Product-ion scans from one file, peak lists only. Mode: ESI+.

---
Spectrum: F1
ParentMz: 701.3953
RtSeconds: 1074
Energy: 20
msms:
  131.957: 27
  172.809: 44
  354.040: 42
  385.047: 44
  385.684: 52
  513.472: 46
  539.545: 49
  662.269: 46
  680.212: 40
  701.394: 999

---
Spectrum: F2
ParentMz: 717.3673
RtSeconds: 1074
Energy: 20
msms:
  61.985: 60
  157.046: 59
  178.225: 173
  263.833: 61
  266.872: 64
  270.181: 59
  300.996: 62
  592.052: 65
  634.877: 62
  717.367: 999

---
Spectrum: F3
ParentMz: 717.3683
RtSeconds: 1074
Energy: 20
msms:
  73.989: 45
  135.167: 46
  250.067: 44
  334.052: 47
  351.336: 48
  485.117: 50
  493.671: 46
  495.239: 46
  553.671: 46
  717.368: 999

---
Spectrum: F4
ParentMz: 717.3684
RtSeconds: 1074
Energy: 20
msms:
  167.947: 64
  222.071: 67
  262.718: 67
  328.255: 63
  354.819: 64
  450.734: 68
  537.789: 63
  684.497: 62
  701.613: 65
  717.368: 999

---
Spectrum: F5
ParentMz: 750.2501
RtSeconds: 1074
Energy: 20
msms:
  194.996: 66
  232.259: 67
  377.192: 65
  386.077: 84
  403.091: 183
  404.088: 999
  412.913: 71
  444.708: 70
  506.976: 65
  745.594: 74

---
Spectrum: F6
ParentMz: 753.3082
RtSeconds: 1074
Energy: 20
msms:
  97.963: 24
  261.780: 29
  270.093: 25
  327.337: 27
  366.372: 26
  380.411: 33
  384.232: 24
  577.276: 999
  604.582: 27

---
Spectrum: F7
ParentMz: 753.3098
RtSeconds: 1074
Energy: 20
msms:
  213.923: 27
  237.939: 26
  355.426: 25
  407.080: 24
  416.152: 26
  559.508: 26
  577.223: 38
  577.277: 999
  656.326: 26
  667.303: 25

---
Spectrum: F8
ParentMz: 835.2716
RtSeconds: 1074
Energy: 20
msms:
  245.116: 44
  261.082: 48
  349.097: 53
  357.102: 117
  377.092: 48
  419.100: 69
  437.114: 72
  465.196: 113
  483.166: 42
  483.206: 999

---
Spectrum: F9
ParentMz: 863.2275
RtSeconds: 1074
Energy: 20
msms:
  178.226: 83
  275.059: 98
  293.069: 105
  317.070: 724
  335.081: 159
  391.070: 999
  433.080: 194
  451.091: 508
  694.936: 69
  846.392: 51

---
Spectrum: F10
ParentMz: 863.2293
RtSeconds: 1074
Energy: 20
msms:
  116.006: 45
  256.716: 48
  275.059: 61
  293.070: 68
  317.070: 663
  335.081: 169
  391.070: 999
  402.331: 45
  433.081: 338
  451.091: 478

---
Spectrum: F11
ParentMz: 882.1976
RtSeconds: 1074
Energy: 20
msms:
  335.043: 77
  336.041: 530
  354.052: 143
  360.042: 128
  378.052: 55
  410.041: 138
  451.012: 60
  452.053: 113
  469.064: 269
  470.063: 999

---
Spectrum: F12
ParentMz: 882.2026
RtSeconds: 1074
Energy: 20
msms:
  105.009: 80
  125.154: 64
  263.323: 73
  336.041: 590
  354.051: 203
  410.040: 89
  451.003: 66
  452.053: 180
  469.065: 165
  470.063: 999

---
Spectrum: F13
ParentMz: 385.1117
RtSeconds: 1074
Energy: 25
msms:
  178.226: 75
  209.027: 133
  209.079: 999
  209.116: 128
  227.077: 35
  232.928: 25
  301.039: 42
  302.021: 79
  319.047: 25
  320.031: 62

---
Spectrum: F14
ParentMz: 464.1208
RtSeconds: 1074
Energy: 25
msms:
  228.057: 132
  246.067: 304
  288.077: 508
  288.123: 160
  300.078: 156
  333.157: 131
  358.084: 409
  386.078: 307
  404.089: 999
  464.121: 135

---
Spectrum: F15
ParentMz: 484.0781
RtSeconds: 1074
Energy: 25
msms:
  264.056: 306
  282.067: 154
  307.116: 85
  308.046: 418
  308.119: 155
  325.059: 59
  326.057: 999
  350.057: 108
  466.199: 123
  484.079: 338

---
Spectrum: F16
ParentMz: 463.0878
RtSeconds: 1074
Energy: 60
msms:
  85.028: 24
  91.054: 26
  93.070: 23
  153.018: 46
  167.000: 27
  197.047: 21
  267.059: 22
  287.055: 999

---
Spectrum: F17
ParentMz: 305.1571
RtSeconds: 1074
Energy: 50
msms:
  56.964: 531
  67.053: 346
  84.959: 402
  95.084: 459
  108.080: 440
  120.080: 412
  124.075: 480
  138.090: 341
  180.101: 999
  305.157: 441

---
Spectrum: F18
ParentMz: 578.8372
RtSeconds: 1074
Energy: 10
msms:
  53.895: 65
  53.975: 63
  121.011: 72
  185.165: 66
  213.159: 111
  246.145: 172
  264.745: 68
  404.371: 71
  453.039: 69
  578.837: 999

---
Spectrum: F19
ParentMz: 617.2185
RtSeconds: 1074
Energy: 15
msms:
  178.214: 105
  205.123: 161
  233.101: 74
  242.107: 274
  312.112: 106
  321.118: 999
  330.124: 188
  400.129: 411
  409.134: 276
  418.140: 88

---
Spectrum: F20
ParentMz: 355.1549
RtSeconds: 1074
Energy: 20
msms:
  85.028: 12
  89.059: 16
  178.228: 18
  180.101: 16
  251.023: 6
  269.033: 43
  287.044: 20
  292.049: 36
  355.150: 999

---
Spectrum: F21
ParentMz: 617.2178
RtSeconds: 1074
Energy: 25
msms:
  205.122: 367
  210.055: 92
  224.096: 201
  228.065: 102
  233.102: 999
  242.107: 488
  312.112: 581
  321.118: 856
  400.128: 240
  437.113: 89

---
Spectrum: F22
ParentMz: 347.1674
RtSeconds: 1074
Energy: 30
msms:
  89.059: 17
  102.091: 19
  135.116: 34
  153.127: 51
  171.101: 35
  205.071: 22
  307.083: 17
  318.165: 8
  329.174: 23
  347.167: 999

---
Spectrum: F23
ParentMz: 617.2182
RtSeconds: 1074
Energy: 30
msms:
  178.227: 214
  205.122: 227
  224.096: 220
  233.101: 999
  242.107: 313
  312.112: 131
  321.118: 99
  338.923: 69
  357.101: 69
  445.203: 66

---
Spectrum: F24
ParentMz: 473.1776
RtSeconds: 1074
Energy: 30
msms:
  61.040: 111
  173.096: 88
  191.107: 689
  219.102: 89
  297.167: 999
  315.052: 71
  339.053: 202
  377.123: 77
  395.134: 168
  413.052: 119

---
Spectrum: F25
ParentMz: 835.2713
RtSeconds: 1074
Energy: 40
msms:
  235.101: 518
  253.111: 82
  261.081: 244
  267.097: 76
  279.091: 999
  297.102: 268
  390.257: 78
  409.235: 79
  447.185: 172
  465.195: 601

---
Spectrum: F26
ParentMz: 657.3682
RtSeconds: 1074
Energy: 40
msms:
  69.973: 70
  79.079: 69
  138.055: 112
  138.118: 71
  206.100: 69
  232.176: 72
  289.350: 68
  311.117: 75
  609.548: 73
  657.368: 999

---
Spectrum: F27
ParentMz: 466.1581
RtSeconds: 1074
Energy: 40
msms:
  172.943: 98
  253.196: 83
  263.037: 120
  327.163: 130
  345.174: 221
  363.184: 377
  407.119: 65
  425.132: 128
  443.141: 999
  461.151: 203

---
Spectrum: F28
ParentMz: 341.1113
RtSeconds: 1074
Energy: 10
msms:
  62.033: 9
  80.948: 11
  100.080: 11
  119.857: 10
  210.790: 10
  219.148: 10
  279.110: 19
  312.822: 9
  323.100: 196
  341.111: 999

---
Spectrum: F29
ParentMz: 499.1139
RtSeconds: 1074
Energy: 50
msms:
  178.227: 207
  233.085: 241
  235.100: 145
  251.096: 307
  253.111: 131
  261.080: 516
  279.091: 999
  297.101: 219
  323.080: 284
  341.090: 125

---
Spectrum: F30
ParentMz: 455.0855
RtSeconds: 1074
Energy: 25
msms:
  221.011: 112
  235.063: 191
  239.022: 999
  249.017: 159
  253.074: 293
  278.176: 184
  279.053: 238
  279.157: 114
  279.179: 231
  280.061: 473

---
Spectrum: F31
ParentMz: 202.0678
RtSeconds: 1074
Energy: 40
msms:
  61.040: 56
  72.937: 153
  90.948: 157
  116.975: 98
  132.970: 999
  134.986: 73
  150.980: 968
  155.986: 60
  173.997: 221
  197.012: 71

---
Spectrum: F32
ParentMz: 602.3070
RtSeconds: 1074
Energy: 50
msms:
  95.060: 72
  110.071: 49
  147.116: 34
  150.102: 103
  288.232: 34
  300.232: 34
  380.270: 32
  382.285: 999
  383.289: 158
  398.280: 82

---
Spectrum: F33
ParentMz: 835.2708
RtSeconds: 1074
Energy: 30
msms:
  261.080: 124
  270.086: 101
  279.091: 351
  297.102: 96
  303.091: 75
  347.081: 64
  357.102: 77
  377.091: 273
  465.196: 999
  483.207: 324

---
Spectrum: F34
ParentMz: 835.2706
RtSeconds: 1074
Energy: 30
msms:
  178.226: 92
  261.080: 131
  267.098: 63
  279.091: 260
  297.102: 87
  347.081: 97
  357.102: 103
  447.186: 72
  465.195: 999
  483.206: 329

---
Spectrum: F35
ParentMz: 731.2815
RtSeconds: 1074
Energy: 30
msms:
  227.096: 125
  297.102: 126
  325.097: 134
  385.118: 295
  386.121: 349
  387.042: 128
  387.123: 300
  403.128: 916
  404.132: 999
  405.134: 971

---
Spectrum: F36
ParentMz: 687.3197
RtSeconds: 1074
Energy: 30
msms:
  629.313: 35
  687.319: 999

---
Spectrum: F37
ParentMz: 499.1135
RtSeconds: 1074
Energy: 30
msms:
  116.938: 72
  261.080: 91
  276.125: 74
  277.052: 74
  279.090: 160
  323.080: 999
  323.183: 226
  341.091: 912
  365.091: 254
  370.023: 69

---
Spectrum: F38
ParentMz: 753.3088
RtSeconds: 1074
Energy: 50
msms:
  74.071: 55
  194.957: 88
  285.098: 53
  287.004: 67
  319.108: 166
  336.158: 99
  378.146: 88
  379.129: 999
  409.187: 86
  435.168: 65

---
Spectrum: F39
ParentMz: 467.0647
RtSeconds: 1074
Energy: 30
msms:
  263.037: 246
  291.032: 280
  291.086: 150
  291.122: 145
  291.157: 269
  305.047: 999
  333.042: 262
  357.042: 77
  426.135: 52
  444.145: 178

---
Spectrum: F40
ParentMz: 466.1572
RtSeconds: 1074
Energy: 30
msms:
  363.184: 67
  425.129: 79
  443.141: 999
  461.151: 273
  466.156: 21

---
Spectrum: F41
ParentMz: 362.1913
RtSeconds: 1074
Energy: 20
msms:
  159.117: 12
  362.191: 999

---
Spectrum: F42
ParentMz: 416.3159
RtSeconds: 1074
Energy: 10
msms:
  416.316: 999

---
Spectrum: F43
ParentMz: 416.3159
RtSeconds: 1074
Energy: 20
msms:
  89.059: 5
  133.085: 5
  240.104: 11
  416.316: 999

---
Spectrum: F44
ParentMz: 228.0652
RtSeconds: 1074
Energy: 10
msms:
  175.148: 134
  186.956: 72
  186.982: 205
  193.159: 148
  200.015: 999
  201.010: 53
  210.186: 95
  211.170: 87
  216.065: 57
  228.066: 174

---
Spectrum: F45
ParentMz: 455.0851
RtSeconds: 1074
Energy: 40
msms:
  86.097: 158
  193.016: 369
  217.053: 229
  221.011: 102
  235.063: 160
  239.022: 999
  249.017: 128
  262.050: 330
  279.179: 101
  280.061: 310

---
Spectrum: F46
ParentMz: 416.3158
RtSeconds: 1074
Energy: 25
msms:
  240.104: 15
  241.051: 6
  311.055: 5
  416.316: 999

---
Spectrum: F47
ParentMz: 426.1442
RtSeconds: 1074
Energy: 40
msms:
  131.002: 102
  144.981: 132
  170.997: 100
  209.085: 601
  227.096: 999
  245.107: 197
  255.091: 104
  269.107: 245
  281.107: 124
  297.102: 501

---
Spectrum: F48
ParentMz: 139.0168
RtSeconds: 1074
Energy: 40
msms:
  56.965: 999
  94.065: 20
  97.991: 37
  98.071: 29
  98.984: 47
  111.055: 28
  122.031: 26
  122.059: 45

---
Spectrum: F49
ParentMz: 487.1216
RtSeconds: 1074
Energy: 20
msms:
  213.091: 85
  235.073: 999
  487.123: 32

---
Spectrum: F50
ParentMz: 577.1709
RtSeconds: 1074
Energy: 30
msms:
  330.067: 181
  341.106: 550
  359.080: 78
  359.117: 999
  360.078: 583
  369.101: 122
  387.112: 203
  401.127: 172
  429.122: 392
  457.117: 112

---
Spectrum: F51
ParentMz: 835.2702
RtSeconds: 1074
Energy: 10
msms:
  349.096: 50
  377.091: 87
  419.101: 23
  437.112: 999
  460.159: 31
  483.206: 556
  548.174: 22
  659.238: 64

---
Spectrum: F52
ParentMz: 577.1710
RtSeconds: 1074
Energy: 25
msms:
  341.106: 556
  359.080: 142
  359.117: 999
  360.079: 799
  387.112: 327
  401.127: 433
  413.127: 204
  429.122: 503
  457.117: 379
  517.139: 127

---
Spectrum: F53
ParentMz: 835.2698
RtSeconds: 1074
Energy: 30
msms:
  261.079: 201
  270.085: 95
  279.090: 247
  282.085: 81
  297.101: 70
  303.090: 355
  321.101: 105
  377.091: 999
  465.195: 348
  483.205: 150

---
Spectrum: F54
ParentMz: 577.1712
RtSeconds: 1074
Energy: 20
msms:
  341.106: 356
  359.117: 692
  360.079: 999
  387.112: 394
  401.127: 554
  429.122: 338
  457.117: 762
  517.139: 742
  535.149: 325
  536.111: 320

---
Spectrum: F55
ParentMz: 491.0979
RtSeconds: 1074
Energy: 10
msms:
  233.008: 43
  275.019: 557
  293.029: 121
  371.044: 119
  431.065: 653
  447.091: 45
  449.077: 93
  450.037: 999
  468.052: 80
  491.096: 434

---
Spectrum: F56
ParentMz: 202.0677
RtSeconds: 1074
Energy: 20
msms:
  116.975: 676
  132.970: 999
  134.985: 62
  150.980: 173
  155.986: 32
  160.964: 666
  178.975: 186
  179.001: 62
  184.028: 38
  197.013: 31

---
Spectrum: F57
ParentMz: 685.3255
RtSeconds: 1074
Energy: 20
msms:
  103.038: 7
  685.325: 999

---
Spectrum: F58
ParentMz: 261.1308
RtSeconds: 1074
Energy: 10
msms:
  219.059: 8
  219.898: 20
  237.908: 56
  239.059: 5
  255.919: 9
  261.131: 999

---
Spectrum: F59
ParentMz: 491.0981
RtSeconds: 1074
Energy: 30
msms:
  187.003: 964
  205.013: 550
  214.998: 616
  233.008: 999
  248.025: 155
  333.062: 301
  334.025: 579
  343.049: 721
  346.025: 176
  371.044: 240

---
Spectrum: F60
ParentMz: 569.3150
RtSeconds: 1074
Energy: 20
msms:
  569.315: 999

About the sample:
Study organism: Homo sapiens
Study: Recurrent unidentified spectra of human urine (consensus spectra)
